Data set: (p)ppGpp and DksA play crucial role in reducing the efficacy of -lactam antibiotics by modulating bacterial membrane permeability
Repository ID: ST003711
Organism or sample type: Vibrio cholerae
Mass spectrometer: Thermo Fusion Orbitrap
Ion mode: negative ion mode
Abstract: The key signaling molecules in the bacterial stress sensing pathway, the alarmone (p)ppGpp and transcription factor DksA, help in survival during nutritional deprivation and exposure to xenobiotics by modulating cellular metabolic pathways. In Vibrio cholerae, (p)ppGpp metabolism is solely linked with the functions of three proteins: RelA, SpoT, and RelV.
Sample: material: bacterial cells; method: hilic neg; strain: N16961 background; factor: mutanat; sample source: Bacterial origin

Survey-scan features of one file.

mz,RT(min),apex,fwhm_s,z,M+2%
833.4853,7.39,6.0e4,32,2,-
567.9860,7.39,5.3e4,38,-,-
577.0098,7.39,4.3e4,27,-,-
761.5152,7.39,3.9e4,27,2,-
82.0031,7.39,3.2e4,29,-,-
845.4669,7.39,2.5e4,25,-,-
717.9965,7.39,1.8e4,25,-,-
843.5182,7.42,4.9e4,25,-,-
628.4778,7.42,4.6e4,38,-,-
960.9642,7.42,4.3e4,20,-,-
997.4924,7.42,3.8e4,25,-,-
643.9841,7.42,3.4e4,38,-,-
587.4763,7.42,3.4e4,38,-,-
945.5122,7.42,3.0e4,7,-,-
669.9816,7.42,3.0e4,25,-,-
810.5266,7.42,2.9e4,23,-,-
928.9718,7.42,2.5e4,9,-,-
141.0459,7.42,2.2e4,25,-,-
880.5494,7.42,2.1e4,18,-,-
995.0421,7.45,5.1e4,25,-,-
790.0340,7.45,4.8e4,16,-,-
610.9883,7.45,4.7e4,38,-,-
553.9885,7.45,4.6e4,40,-,-
691.9955,7.45,3.0e4,31,-,-
933.5316,7.45,2.7e4,18,-,-
647.9724,7.45,2.4e4,22,-,-
967.0259,7.45,2.1e4,14,-,-
386.9449,7.45,2.0e4,14,-,-
206.0047,7.45,1.7e4,14,-,-
304.9607,7.48,5.0e4,14,-,-
576.9982,7.48,4.9e4,36,-,-
141.0416,7.48,3.4e4,34,-,-
687.0215,7.48,3.2e4,14,-,-
386.9370,7.48,3.2e4,29,-,-
222.9809,7.48,2.8e4,31,-,-
140.9741,7.48,2.8e4,22,-,-
288.0084,7.48,2.7e4,20,-,-
141.0586,7.48,2.6e4,22,-,-
140.8327,7.48,2.5e4,43,-,-
292.0032,7.48,1.6e4,14,-,-
305.0890,7.51,5.9e4,32,-,-
141.0868,7.51,4.4e4,34,-,-
942.9994,7.51,3.2e4,36,-,-
720.5134,7.51,3.1e4,27,-,-
863.5088,7.51,2.6e4,16,-,-
699.5026,7.51,1.7e4,16,-,-
673.9962,7.51,1.5e4,13,-,-
673.0287,7.54,5.5e4,36,-,-
386.9306,7.54,5.4e4,11,-,-
347.0199,7.54,4.9e4,36,-,-
872.5396,7.54,4.5e4,13,-,-
802.5165,7.54,3.8e4,34,-,-
222.9783,7.54,3.6e4,43,-,-
954.5425,7.54,3.4e4,16,-,-
978.5039,7.54,2.8e4,14,-,-
100.0095,7.54,2.1e4,40,-,-
968.4709,7.54,2.0e4,13,-,-
222.9845,7.54,1.5e4,11,-,-
915.4892,7.57,6.0e4,27,-,-
305.0861,7.57,5.5e4,7,-,-
925.5219,7.57,4.5e4,29,-,-
387.1154,7.57,4.1e4,11,-,-
468.9019,7.57,3.8e4,13,-,-
889.9942,7.57,3.7e4,38,-,-
223.0610,7.57,3.7e4,39,-,-
885.0215,7.57,3.5e4,22,-,-
166.9937,7.57,3.5e4,48,-,-
143.0253,7.57,3.1e4,43,-,-
305.0803,7.57,2.9e4,14,-,-
692.9920,7.57,2.3e4,36,-,-
222.9888,7.57,2.2e4,23,-,-
826.0195,7.57,2.1e4,14,-,-
617.2232,7.57,1.9e4,31,-,-
897.5319,7.60,6.1e4,39,-,-
385.0090,7.60,5.6e4,32,-,-
306.4449,7.60,5.6e4,13,-,-
303.6115,7.60,5.6e4,13,-,-
831.0361,7.60,5.3e4,29,-,-
389.0591,7.60,4.9e4,13,-,-
691.2087,7.60,4.5e4,34,-,-
956.4908,7.60,3.7e4,27,-,-
553.0117,7.60,3.7e4,39,-,-
223.9085,7.60,3.7e4,38,-,-
140.9777,7.60,3.5e4,11,-,-
749.0321,7.60,3.3e4,11,-,-
577.5661,7.60,3.2e4,31,-,-
141.0555,7.60,3.1e4,43,-,-
751.9835,7.60,3.1e4,27,-,-
838.0023,7.60,2.8e4,29,-,-
512.9872,7.60,2.7e4,29,-,-
757.0433,7.60,2.3e4,16,-,-
141.0431,7.60,2.3e4,14,-,-
140.9819,7.60,2.1e4,45,-,-
65.0832,7.60,1.9e4,22,-,-
659.0015,7.63,5.8e4,34,-,-
899.0122,7.63,4.3e4,13,-,-
773.4959,7.63,4.0e4,31,-,-
141.0691,7.63,3.9e4,16,-,-
511.0266,7.63,3.6e4,36,-,-
225.1108,7.63,3.4e4,43,-,-
82.0032,7.63,3.3e4,13,-,-
636.4933,7.63,3.0e4,36,-,-
997.9962,7.63,2.9e4,16,-,-
887.0327,7.63,2.7e4,18,-,-
140.9181,7.66,4.1e4,22,-,-
141.1178,7.66,3.8e4,36,-,-
969.0361,7.66,2.7e4,9,-,-
763.9658,7.66,2.5e4,16,-,-
141.0497,7.66,2.0e4,13,-,-
140.9864,7.66,1.5e4,11,-,-
688.9451,7.69,4.1e4,5,-,-
606.9988,7.69,4.1e4,14,-,-
712.9633,7.69,2.9e4,5,-,-
125.0431,7.69,2.6e4,5,-,-
140.9198,7.69,1.5e4,5,-,-
142.9959,7.72,5.9e4,75,-,-
320.9713,7.72,3.4e4,18,-,-
238.9682,7.72,2.6e4,39,-,-
346.9741,7.72,1.8e4,5,-,-
384.9509,7.75,2.2e4,28,-,-
270.9426,7.75,6.5e3,11,-,-
388.9403,7.75,6.1e3,14,-,-
100.9855,7.78,1.8e4,28,-,-
304.9400,7.78,1.5e4,32,-,-
332.0592,7.78,1.4e4,23,-,-
156.9649,7.78,7.8e3,19,-,-
426.9356,7.78,7.2e3,16,-,-
720.8937,7.78,6.9e3,34,-,-
299.0063,7.78,6.1e3,94,-,-
574.9106,7.78,5.9e3,18,-,-
330.9428,7.78,5.4e3,30,-,-
302.9478,7.81,2.3e4,37,-,-
222.9368,7.81,1.9e4,35,-,-
74.9617,7.81,1.4e4,46,-,-
356.1036,7.81,1.1e4,28,-,-
532.9257,7.81,1.1e4,18,-,-
450.9227,7.81,9.4e3,12,-,-
286.9166,7.81,7.8e3,18,-,-
344.9323,7.81,7.2e3,27,-,-
143.1119,7.81,7.1e3,14,-,-
125.8996,7.81,4.4e3,30,-,-
117.0192,7.84,2.5e4,729,-,-
368.9197,7.84,1.0e4,28,-,-
144.9753,7.84,8.9e3,27,-,-
248.9396,7.84,8.3e3,25,-,-
508.8815,7.84,8.0e3,18,-,-
224.9338,7.84,7.8e3,12,-,-
178.0734,7.84,6.4e3,11,-,-
306.9370,7.84,4.9e3,23,-,-
180.9261,7.84,4.4e3,21,-,-
220.9446,7.86,2.7e4,50,-,-
402.9170,7.86,1.7e4,44,-,-
113.0243,7.86,1.1e4,53,-,-
524.9126,7.86,8.6e3,23,-,-
648.9267,7.86,8.0e3,28,-,-
101.9807,7.86,7.8e3,34,-,-
590.8847,7.86,7.7e3,28,-,-
296.0824,7.86,7.7e3,18,-,-
279.2331,7.86,4.5e3,11,-,-
225.1861,7.86,4.4e3,18,-,-
484.9199,7.89,1.4e4,41,-,-
566.9229,7.89,1.3e4,27,-,-
606.9159,7.89,7.1e3,28,-,-
120.9486,7.89,5.6e3,51,-,-
204.9133,7.89,4.7e3,18,-,-
630.9030,7.92,7.9e3,30,-,-
558.8536,7.92,7.1e3,46,-,-
688.8620,7.92,6.5e3,16,-,-
486.9174,7.92,6.0e3,41,-,-
670.8953,7.92,5.1e3,19,-,-
375.2485,7.92,4.6e3,12,-,-
116.9284,7.95,2.0e4,113,-,-
564.9312,7.95,1.1e4,44,-,-
418.9484,7.95,1.1e4,48,-,-
466.8966,7.95,7.0e3,25,-,-
384.8936,7.95,6.2e3,106,-,-
474.2218,7.95,6.1e3,135,-,-
672.8880,7.95,5.7e3,18,-,-
394.9042,7.95,5.4e3,50,-,-
542.9621,7.95,4.7e3,27,-,-
299.1015,7.98,1.1e4,23,-,-
298.9318,7.98,8.3e3,80,-,-
622.8899,7.98,6.1e3,51,-,-
568.9203,7.98,5.3e3,28,-,-
121.0391,7.98,5.1e3,27,-,-
542.8802,7.98,5.1e3,18,-,-
420.8884,7.98,4.9e3,9,-,-
340.9345,7.98,4.4e3,32,-,-
132.8677,8.01,1.0e4,165,-,-
259.0227,8.01,9.7e3,57,-,-
278.9034,8.01,6.2e3,71,-,-
76.9587,8.01,6.0e3,57,-,-
540.8295,8.01,5.7e3,27,-,-
158.0821,8.01,4.9e3,30,-,-
712.8229,8.01,4.5e3,41,-,-
113.0606,8.01,4.4e3,23,-,-
473.2183,8.04,1.9e4,161,-,-
118.9516,8.04,1.5e4,44,-,-
119.9468,8.04,1.3e4,115,-,-
338.9890,8.04,8.0e3,117,-,-
